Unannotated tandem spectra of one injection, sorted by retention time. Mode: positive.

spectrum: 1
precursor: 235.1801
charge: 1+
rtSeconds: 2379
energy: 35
peaks:
- [86.985, 7]
- [85.993, 100]

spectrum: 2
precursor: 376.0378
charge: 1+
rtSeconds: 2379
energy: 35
peaks:
- [309.066, 5]
- [307.981, 100]

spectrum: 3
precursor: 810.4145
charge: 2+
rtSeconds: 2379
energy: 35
peaks:
- [1222.536, 5]
- [1221.575, 9]
- [1166.518, 4]
- [1165.524, 11]
- [1164.486, 21]
- [1066.558, 5]
- [1065.492, 9]
- [995.437, 2]
- [994.386, 4]
- [794.267, 2]
- [793.477, 6]
- [792.806, 4]
- [789.163, 3]
- [788.150, 19]
- [737.481, 18]
- [736.569, 100]
- [727.538, 4]
- [723.087, 9]
- [722.396, 9]
- [680.502, 35]
- [679.777, 33]
- [666.638, 9]
- [665.898, 8]
- [456.212, 2]
- [308.161, 3]

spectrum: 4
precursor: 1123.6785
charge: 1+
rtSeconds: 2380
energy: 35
peaks:
- [1105.590, 24]
- [1095.580, 3]
- [1065.626, 100]
- [1037.582, 3]
- [994.574, 8]
- [863.477, 3]

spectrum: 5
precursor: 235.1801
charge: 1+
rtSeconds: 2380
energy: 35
peaks:
- [87.034, 5]
- [86.053, 100]

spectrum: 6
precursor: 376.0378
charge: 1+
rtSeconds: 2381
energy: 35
peaks:
- [309.051, 5]
- [307.945, 100]

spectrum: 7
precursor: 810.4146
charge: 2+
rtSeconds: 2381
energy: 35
peaks:
- [1223.555, 4]
- [1222.506, 6]
- [1221.484, 12]
- [1166.429, 6]
- [1165.526, 12]
- [1164.578, 27]
- [1066.461, 5]
- [1065.480, 10]
- [995.469, 3]
- [994.398, 6]
- [793.694, 11]
- [792.883, 5]
- [789.063, 5]
- [788.123, 24]
- [737.116, 61]
- [736.435, 100]
- [728.130, 4]
- [727.431, 3]
- [723.503, 3]
- [722.653, 19]
- [681.018, 11]
- [680.064, 70]
- [679.407, 5]
- [666.947, 4]
- [666.040, 19]
- [456.274, 2]
- [308.253, 3]

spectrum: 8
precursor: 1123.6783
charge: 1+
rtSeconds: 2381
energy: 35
peaks:
- [1105.636, 24]
- [1095.624, 3]
- [1065.627, 100]
- [1037.624, 4]
- [994.566, 7]
- [863.534, 2]

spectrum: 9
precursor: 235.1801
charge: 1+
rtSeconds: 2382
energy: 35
peaks:
- [87.037, 5]
- [85.995, 100]

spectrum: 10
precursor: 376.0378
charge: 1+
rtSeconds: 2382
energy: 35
peaks:
- [308.974, 6]
- [307.939, 100]

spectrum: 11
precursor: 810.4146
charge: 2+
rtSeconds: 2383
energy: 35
peaks:
- [1222.550, 6]
- [1221.508, 10]
- [1166.527, 4]
- [1165.514, 11]
- [1164.536, 22]
- [1066.560, 5]
- [1065.433, 8]
- [995.454, 2]
- [994.347, 5]
- [793.563, 5]
- [792.757, 3]
- [788.554, 9]
- [787.805, 10]
- [737.431, 16]
- [736.525, 100]
- [727.869, 5]
- [722.847, 14]
- [722.027, 2]
- [681.058, 8]
- [680.441, 20]
- [679.792, 41]
- [666.595, 9]
- [665.806, 8]
- [538.394, 2]
- [456.221, 2]
- [308.144, 3]

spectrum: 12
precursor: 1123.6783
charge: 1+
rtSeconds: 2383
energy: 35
peaks:
- [1105.604, 27]
- [1095.563, 4]
- [1065.539, 100]
- [1037.617, 5]
- [994.543, 8]
- [863.473, 3]

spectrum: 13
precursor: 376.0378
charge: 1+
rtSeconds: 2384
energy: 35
peaks:
- [308.884, 6]
- [307.961, 100]

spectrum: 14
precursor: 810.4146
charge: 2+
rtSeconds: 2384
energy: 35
peaks:
- [1358.614, 4]
- [1223.564, 3]
- [1222.527, 8]
- [1221.526, 12]
- [1166.529, 4]
- [1165.493, 18]
- [1164.487, 30]
- [1136.523, 2]
- [1067.546, 2]
- [1066.466, 7]
- [1065.485, 11]
- [995.560, 4]
- [994.457, 7]
- [793.478, 11]
- [788.612, 13]
- [787.836, 14]
- [780.300, 2]
- [737.071, 76]
- [736.343, 100]
- [735.255, 2]
- [728.550, 3]
- [727.685, 10]
- [723.146, 10]
- [722.423, 14]
- [680.529, 49]
- [679.742, 49]
- [666.993, 3]
- [666.105, 23]
- [555.326, 3]
- [538.346, 3]
- [456.260, 3]
- [421.199, 2]
- [308.282, 4]

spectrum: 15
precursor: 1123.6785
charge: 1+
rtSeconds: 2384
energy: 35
peaks:
- [1105.620, 24]
- [1095.666, 4]
- [1066.563, 2]
- [1065.621, 100]
- [1037.573, 5]
- [994.592, 8]
- [863.484, 3]

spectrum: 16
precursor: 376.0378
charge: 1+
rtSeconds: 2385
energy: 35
peaks:
- [308.955, 9]
- [307.970, 100]

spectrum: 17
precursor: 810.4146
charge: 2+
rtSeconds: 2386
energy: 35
peaks:
- [1222.518, 5]
- [1221.563, 9]
- [1166.591, 4]
- [1165.502, 12]
- [1164.477, 22]
- [1066.430, 4]
- [1065.376, 9]
- [994.364, 5]
- [793.712, 5]
- [792.944, 3]
- [788.995, 2]
- [788.097, 16]
- [780.149, 2]
- [736.739, 100]
- [736.114, 15]
- [727.889, 9]
- [723.463, 2]
- [722.634, 15]
- [681.099, 8]
- [680.052, 59]
- [666.659, 6]
- [665.942, 11]
- [308.192, 2]

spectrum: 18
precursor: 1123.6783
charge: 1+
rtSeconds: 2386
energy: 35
peaks:
- [1105.630, 25]
- [1095.645, 4]
- [1065.598, 100]
- [1037.578, 5]
- [994.493, 8]
- [863.410, 3]

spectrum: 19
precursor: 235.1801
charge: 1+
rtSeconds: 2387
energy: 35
peaks:
- [87.130, 6]
- [86.013, 100]

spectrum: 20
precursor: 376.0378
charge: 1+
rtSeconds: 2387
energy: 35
peaks:
- [308.972, 6]
- [308.015, 100]

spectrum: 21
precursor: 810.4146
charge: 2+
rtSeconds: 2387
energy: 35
peaks:
- [1223.425, 3]
- [1222.519, 11]
- [1221.548, 10]
- [1166.493, 5]
- [1165.481, 16]
- [1164.523, 26]
- [1067.617, 2]
- [1066.503, 6]
- [1065.464, 14]
- [995.410, 2]
- [994.399, 6]
- [801.629, 3]
- [794.175, 3]
- [793.374, 8]
- [792.772, 2]
- [789.118, 6]
- [788.437, 13]
- [787.767, 12]
- [780.468, 2]
- [737.115, 63]
- [736.427, 100]
- [728.111, 6]
- [723.602, 4]
- [722.665, 18]
- [681.037, 10]
- [680.026, 83]
- [666.597, 10]
- [665.812, 10]
- [538.280, 3]
- [456.102, 3]
- [439.052, 3]
- [308.154, 4]

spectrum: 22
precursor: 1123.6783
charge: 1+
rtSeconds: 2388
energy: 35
peaks:
- [1105.558, 24]
- [1095.604, 3]
- [1066.612, 2]
- [1065.608, 100]
- [1037.563, 4]
- [994.508, 8]
- [863.651, 2]

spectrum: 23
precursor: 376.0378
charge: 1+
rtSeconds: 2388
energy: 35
peaks:
- [308.952, 7]
- [307.971, 100]

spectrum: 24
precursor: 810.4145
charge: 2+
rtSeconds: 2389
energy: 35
peaks:
- [1223.557, 3]
- [1222.586, 9]
- [1221.516, 15]
- [1166.548, 7]
- [1165.608, 18]
- [1164.534, 32]
- [1066.498, 8]
- [1065.424, 15]
- [995.429, 3]
- [994.463, 6]
- [794.058, 8]
- [793.193, 15]
- [789.009, 5]
- [788.079, 25]
- [737.067, 86]
- [736.415, 100]
- [735.434, 4]
- [728.124, 10]
- [727.403, 2]
- [723.511, 3]
- [722.604, 21]
- [680.998, 15]
- [680.018, 93]
- [671.159, 2]
- [666.984, 3]
- [666.046, 27]
- [609.311, 3]
- [555.322, 2]
- [456.294, 4]
- [439.344, 3]
- [308.290, 4]

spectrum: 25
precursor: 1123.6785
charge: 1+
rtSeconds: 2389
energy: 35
peaks:
- [1105.634, 25]
- [1095.622, 4]
- [1065.582, 100]
- [1037.606, 4]
- [994.559, 8]
- [863.481, 3]

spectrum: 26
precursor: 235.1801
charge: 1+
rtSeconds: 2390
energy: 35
peaks:
- [87.052, 6]
- [86.037, 100]

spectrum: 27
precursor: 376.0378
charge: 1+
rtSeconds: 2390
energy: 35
peaks:
- [308.975, 8]
- [307.944, 100]

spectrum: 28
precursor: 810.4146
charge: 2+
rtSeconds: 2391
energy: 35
peaks:
- [1358.567, 2]
- [1222.509, 5]
- [1221.450, 6]
- [1166.501, 4]
- [1165.442, 10]
- [1164.481, 17]
- [1066.517, 3]
- [1065.541, 7]
- [995.534, 2]
- [994.451, 4]
- [793.639, 5]
- [792.866, 2]
- [788.090, 15]
- [736.686, 100]
- [727.567, 5]
- [723.434, 2]
- [722.580, 10]
- [680.974, 6]
- [680.003, 50]
- [671.366, 2]
- [666.952, 3]
- [666.083, 13]
- [456.265, 2]
- [308.212, 3]

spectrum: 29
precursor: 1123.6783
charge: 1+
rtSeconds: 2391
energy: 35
peaks:
- [1105.599, 24]
- [1095.586, 4]
- [1065.537, 100]
- [1037.634, 4]
- [994.574, 7]
- [863.326, 3]

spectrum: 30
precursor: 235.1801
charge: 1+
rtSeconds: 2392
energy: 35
peaks:
- [87.043, 5]
- [86.021, 100]

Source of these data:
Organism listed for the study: Cucurbita maxima
Acquired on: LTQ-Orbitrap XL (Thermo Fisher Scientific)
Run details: tissue: fruit; organism: Cucurbita maxima; isolate: KDRI2022_SE67_CM0001
Study: LC-MS analysis of boiled squash
